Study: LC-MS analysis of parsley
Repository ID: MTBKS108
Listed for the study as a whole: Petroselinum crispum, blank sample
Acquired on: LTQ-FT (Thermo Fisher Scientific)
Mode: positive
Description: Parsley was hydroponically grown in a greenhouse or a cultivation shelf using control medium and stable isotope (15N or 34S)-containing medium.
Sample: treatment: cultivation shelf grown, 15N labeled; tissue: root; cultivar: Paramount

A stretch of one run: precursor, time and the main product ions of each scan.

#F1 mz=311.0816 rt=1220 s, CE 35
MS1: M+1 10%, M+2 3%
strong (>30%): 180.9952
medium (5-30%): 163.0309 234.9917 293.2244
weak (<5%): 145.0211

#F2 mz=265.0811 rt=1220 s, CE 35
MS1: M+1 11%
strong (>30%): 228.9787 247.0153
weak (<5%): 135.0101 149.0281 219.0286

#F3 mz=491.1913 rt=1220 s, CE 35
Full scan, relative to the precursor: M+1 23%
strong (>30%): 151.0995
medium (5-30%): 359.4111 472.2250 473.2496
weak (<5%): 152.8673 258.8332 282.0409 283.1009 317.0017 329.1259 340.7325 361.0816 379.1437 455.2949 461.0847

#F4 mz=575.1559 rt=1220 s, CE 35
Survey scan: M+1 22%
strong (>30%): 311.1284
medium (5-30%): 181.1315 557.0802
weak (<5%): 379.3148 383.3409 445.3097 493.4759 539.2922

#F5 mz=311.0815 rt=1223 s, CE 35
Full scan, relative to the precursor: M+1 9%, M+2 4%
strong (>30%): 181.0159
medium (5-30%): 162.9871 235.0575 293.1860
weak (<5%): 145.0462

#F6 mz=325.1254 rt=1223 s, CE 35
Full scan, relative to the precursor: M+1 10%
strong (>30%): 268.1848
medium (5-30%): 133.0300 269.1926 307.1041
weak (<5%): 212.1082 306.0650

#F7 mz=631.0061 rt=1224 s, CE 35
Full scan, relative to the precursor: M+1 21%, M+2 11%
strong (>30%): 439.1229
medium (5-30%): 421.0667 437.9937 469.4376
weak (<5%): 333.3235 409.4117 450.9570 471.2078 499.4391 511.0795 555.3658 585.5502

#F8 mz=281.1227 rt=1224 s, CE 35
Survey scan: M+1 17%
strong (>30%): 130.9784 248.9814 263.1465 272.0374
medium (5-30%): 85.0004 149.0359 178.8073 215.9307 235.0978 243.2888 253.2817 258.2399 264.9529 272.7338
weak (<5%): 137.0542 167.0078 177.0708 183.0984 192.9507 207.1755 210.1207 220.2517 227.0711 233.0925 240.2632 245.0424

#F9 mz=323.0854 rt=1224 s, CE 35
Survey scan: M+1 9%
strong (>30%): 305.0564
medium (5-30%): 131.0650 287.0768
weak (<5%): 193.0004 277.0204

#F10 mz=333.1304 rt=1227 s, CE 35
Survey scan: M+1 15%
strong (>30%): 315.1377
medium (5-30%): 153.0665 171.1020
weak (<5%): 109.0527

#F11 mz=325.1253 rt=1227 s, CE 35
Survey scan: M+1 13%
strong (>30%): 268.1776
medium (5-30%): 133.0600 269.2166
weak (<5%): 212.1348 307.1378

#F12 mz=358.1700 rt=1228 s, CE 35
strong (>30%): 258.7314 294.8768 340.8296
medium (5-30%): 114.9522 208.9727
weak (<5%): 226.1440 241.0236 293.2600 339.2731

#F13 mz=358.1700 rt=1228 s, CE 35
strong (>30%): 258.8334 294.9962 340.7643
medium (5-30%): 115.0485 208.8117 258.0947 294.3008 295.9863 339.7058
weak (<5%): 151.0759 178.8045 229.0340 259.9486 276.8503 341.8804

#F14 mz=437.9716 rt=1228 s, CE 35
strong (>30%): 394.0172
medium (5-30%): 419.0697
weak (<5%): 420.0816

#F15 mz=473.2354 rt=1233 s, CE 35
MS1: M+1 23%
strong (>30%): 265.0839 455.1793
medium (5-30%): 133.1436 175.1221 220.9479 257.0961 275.1843 294.7835 340.8346 437.1639 454.5304
weak (<5%): 203.1900 208.9009 241.1125 263.0591 368.1282 426.3334 427.2198 444.7325

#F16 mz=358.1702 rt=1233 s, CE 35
strong (>30%): 258.8961 295.0183 340.7662
medium (5-30%): 114.9624 208.8159 258.0598 296.0290 339.9832 341.8561
weak (<5%): 162.9669 178.8014 227.0719 240.9915 259.9584 276.7815

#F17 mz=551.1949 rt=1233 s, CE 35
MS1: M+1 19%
strong (>30%): 315.8653 335.1071 345.2357 485.3251 507.1456 532.9876
medium (5-30%): 229.1949 247.2851 271.9650 331.0059 365.0178 405.3963 469.9902 505.1501 505.7715 533.7180

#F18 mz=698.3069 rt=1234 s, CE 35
strong (>30%): 313.3222 363.2295 501.0817 509.0111 567.2901 603.1281 624.0464 679.4853
medium (5-30%): 309.1269 435.4110

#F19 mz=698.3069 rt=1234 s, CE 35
strong (>30%): 433.3545 445.9168 615.9758 662.3120 679.6843
medium (5-30%): 451.5025 487.0385 527.5583

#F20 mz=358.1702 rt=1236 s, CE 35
strong (>30%): 258.8148 295.0302 340.7985
medium (5-30%): 115.0049 208.9384 295.9516 339.8938 341.9092
weak (<5%): 151.1078 178.8281 227.0767 241.0475 258.1828 259.8442

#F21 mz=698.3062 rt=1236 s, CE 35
strong (>30%): 435.2384 528.6646 567.1279 569.2836 609.2020 644.7509 653.2643 663.3953
medium (5-30%): 363.2728 401.4036 666.9761

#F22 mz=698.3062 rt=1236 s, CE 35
strong (>30%): 221.0236 313.3030 467.2916 558.7690 680.6415
medium (5-30%): 421.3800 527.8289

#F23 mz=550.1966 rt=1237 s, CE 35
strong (>30%): 258.8708 274.0934 364.4222 389.1337 395.0957 504.9051 539.8300
medium (5-30%): 345.3304 406.4346 453.5018 495.9960 504.2642 532.7797

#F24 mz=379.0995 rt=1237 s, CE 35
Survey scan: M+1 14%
strong (>30%): 247.1479 361.1815
medium (5-30%): 208.1768 217.0390 265.0168 343.3881 360.1413 369.3375
weak (<5%): 193.0668 260.9471 272.2756 273.0558 282.1904 288.2776 289.2154 291.0612 317.0446 319.3313 333.3403 341.2353 369.9471

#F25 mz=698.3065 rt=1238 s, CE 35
strong (>30%): 334.9777 357.2841 363.2990 400.8570 443.3143 507.1953 509.2073 567.6493 605.9521 645.4832 660.1453 681.6461
medium (5-30%): 520.3538 547.3015 663.5612

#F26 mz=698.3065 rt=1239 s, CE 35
strong (>30%): 313.0047 409.3016 505.8607 591.9700 628.9780

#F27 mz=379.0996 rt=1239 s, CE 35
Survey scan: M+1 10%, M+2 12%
strong (>30%): 247.1123 361.2626
medium (5-30%): 175.1043 195.1805 201.1476 231.1374 261.2453 273.1383 275.0313 276.9415 282.2162 289.0231 301.1731 302.2280 314.0937 317.0385 318.9030 331.0255 333.0846 338.3201
weak (<5%): 148.9120 213.2121 245.1465 246.0331 258.9483 288.2042 291.2311 333.8184

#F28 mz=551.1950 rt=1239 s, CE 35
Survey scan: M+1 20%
strong (>30%): 264.2434 413.4205 419.1783 443.0275 447.7488 533.2699
medium (5-30%): 244.9132 246.2606 247.0832 287.2798 301.3301 326.0494 359.1428 417.0341 421.3270 438.8378 479.6789 505.0977 513.1862

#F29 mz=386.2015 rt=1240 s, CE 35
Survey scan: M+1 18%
strong (>30%): 295.0846 368.2887
medium (5-30%): 115.0921 128.9918 174.8894 209.0518 240.9456 254.2208 280.2922 326.2079 340.0119 340.7568 350.3627 351.3787 366.1707 367.2730 371.1149
weak (<5%): 237.9813 302.3375 342.1790

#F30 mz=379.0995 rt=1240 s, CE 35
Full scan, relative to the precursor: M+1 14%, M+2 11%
strong (>30%): 247.1511 361.1178
medium (5-30%): 149.0067 216.9679 297.2321 300.8565 305.2414 317.0078 318.9337 321.3041 331.0447 333.1361 343.2195 350.0471 360.2300
weak (<5%): 230.0463 231.1131 245.2630 245.9460 273.2947 288.1517 304.2207 307.0867 334.2275 340.7923 347.0548 348.9907 369.3233

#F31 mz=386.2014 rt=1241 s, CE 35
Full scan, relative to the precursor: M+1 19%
strong (>30%): 295.0057
medium (5-30%): 122.9955 148.8586 160.9881 200.0448 208.9619 238.0981 241.0159 254.2007 296.9785 298.1452 341.2453 341.9631 367.2973 368.0608
weak (<5%): 134.1254 145.0152 189.2436 196.2202 225.1270 255.3060 324.2506 333.3996 349.2318 366.2309

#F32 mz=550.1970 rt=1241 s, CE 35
strong (>30%): 246.9298 255.3020 325.0609 332.2872 351.2379 452.0767 468.3753 506.1777 532.3383
medium (5-30%): 379.8341 462.1115 469.9491 519.9617

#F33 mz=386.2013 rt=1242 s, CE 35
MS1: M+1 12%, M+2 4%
strong (>30%): 258.8320 294.8836
medium (5-30%): 114.9786 126.9510 157.1899 178.2263 189.1577 193.1744 209.0364 222.8481 233.1879 240.8964 252.8696 312.3295 321.2623 324.9629 329.3240 339.2176 343.2679 345.1269 350.0085 366.0331 367.3071 368.3137
weak (<5%): 133.0684 223.8424 238.2594 341.9316

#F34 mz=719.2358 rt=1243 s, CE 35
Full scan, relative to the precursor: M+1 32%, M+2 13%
strong (>30%): 475.7502 527.3939 587.0291 675.1004
medium (5-30%): 336.9740 377.2978 395.2021 515.2888 543.3054 557.3049

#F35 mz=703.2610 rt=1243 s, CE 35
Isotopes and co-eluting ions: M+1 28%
strong (>30%): 307.1414 363.1420 432.2095 531.2223 532.3945 598.5140 639.9707 667.5011
medium (5-30%): 222.2439 439.2105 670.5726 672.3058

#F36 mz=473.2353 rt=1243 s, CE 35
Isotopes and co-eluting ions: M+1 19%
strong (>30%): 265.0853
medium (5-30%): 134.0473 174.9488 221.0847 241.9350 254.2751 259.1587 260.0777 266.1912 277.7846 294.9108 295.9465 324.7828 354.1506 370.2644 389.4201 455.1117 456.2043
weak (<5%): 136.9283 222.0719 269.2752 274.8821 276.1717 342.3201 357.1945 383.1907 427.2804 430.3331

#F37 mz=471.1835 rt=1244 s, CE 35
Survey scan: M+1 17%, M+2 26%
strong (>30%): 259.1833 262.8658 425.2692
medium (5-30%): 173.1142 241.1433 267.1017 291.1407 295.2698 323.0364 341.0660 342.9445 379.2226 388.8960 395.3125 405.2299 417.2527 453.3369
weak (<5%): 181.0083 209.0500 213.1127 244.9651 246.8932 311.6751 335.1447 346.9982 385.0541 415.3791 439.7351

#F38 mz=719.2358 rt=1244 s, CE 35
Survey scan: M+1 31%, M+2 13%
strong (>30%): 395.2901 527.3521
medium (5-30%): 467.0876 621.4489 673.9017

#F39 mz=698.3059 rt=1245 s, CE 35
strong (>30%): 530.2830
medium (5-30%): 294.1818 360.3056 595.5888
weak (<5%): 379.1548 448.0478 604.5857

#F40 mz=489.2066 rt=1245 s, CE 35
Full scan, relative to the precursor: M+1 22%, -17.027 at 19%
strong (>30%): 359.1256
medium (5-30%): 471.1771
weak (<5%): 149.1300 237.2607 413.0442 468.1908

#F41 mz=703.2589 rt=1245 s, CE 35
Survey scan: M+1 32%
strong (>30%): 363.1257 532.2780 536.1538 573.4987

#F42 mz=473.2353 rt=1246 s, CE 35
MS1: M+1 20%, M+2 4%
strong (>30%): 265.1139
medium (5-30%): 133.0081 134.1501 220.9657 253.1753 266.0525 295.1190 311.3406 340.8542 356.7032 370.3682 427.9205 437.7707 455.2561 456.3834
weak (<5%): 203.0480 222.0552 238.8846 249.2258 256.7812 296.1699 303.6752 304.3024 325.2997 341.9781 343.9718 392.9939 426.8390

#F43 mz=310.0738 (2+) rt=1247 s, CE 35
strong (>30%): 130.9477 245.0145 272.0442 278.0466 301.0612 359.1404 489.2007
medium (5-30%): 301.7053 358.2132 360.2164 385.2063 413.2756 488.3538 543.3652
weak (<5%): 131.9714 181.0323 232.9995 245.7284 263.0900 291.1556 471.3205 490.1270 542.5684

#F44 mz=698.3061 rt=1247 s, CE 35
strong (>30%): 530.2189
medium (5-30%): 360.3053 610.2184
weak (<5%): 462.0867 570.0392 652.0899

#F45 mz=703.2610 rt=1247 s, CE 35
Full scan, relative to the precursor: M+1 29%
strong (>30%): 281.2145 349.3231 363.1569 510.2766 532.8052 598.9377 685.1994
medium (5-30%): 362.0893 365.1507 401.3108 438.7727 497.1321

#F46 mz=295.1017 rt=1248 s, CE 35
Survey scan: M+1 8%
strong (>30%): 115.0124 132.9256 144.9565 241.1048 249.1500 259.0738 277.0098
medium (5-30%): 97.0078 121.0311 127.0205 162.9539 169.0030 175.1501 205.1551 214.1822 228.1737 250.2906 251.1364 267.3054 271.2206 272.2300
weak (<5%): 139.0956 176.9947 190.1859 192.9915 222.7966 280.2404 285.7860

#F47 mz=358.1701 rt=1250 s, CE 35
strong (>30%): 294.8673 340.8576
medium (5-30%): 115.0274 208.9905 258.1772 258.9904 339.3666 340.1826
weak (<5%): 150.0720 162.8874 178.9406 226.1321 241.0096

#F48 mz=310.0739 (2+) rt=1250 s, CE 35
strong (>30%): 130.9544 245.0225 272.0700 278.0215 301.1208 359.1511 489.1842
medium (5-30%): 358.0563 360.1310 385.1126 413.2135 488.4100 490.2975 543.2799
weak (<5%): 130.0963 233.0660 262.9753 272.7275 278.6909 292.2291 412.2190 414.3214 471.3429 542.2333 544.2051

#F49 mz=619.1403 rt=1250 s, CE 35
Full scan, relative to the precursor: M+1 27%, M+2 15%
strong (>30%): 359.1655 489.1877
medium (5-30%): 358.1060 488.1656 600.4335 601.2884
weak (<5%): 413.3367 471.2535 543.2711

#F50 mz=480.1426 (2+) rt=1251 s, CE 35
strong (>30%): 309.9774
medium (5-30%): 619.2637
weak (<5%): 618.2233

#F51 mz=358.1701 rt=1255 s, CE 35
strong (>30%): 258.8172 295.0207 340.7602
medium (5-30%): 115.0073 208.9478 294.1069 339.7382
weak (<5%): 150.0345 178.8087 226.0522 240.9768 257.8318 276.9515
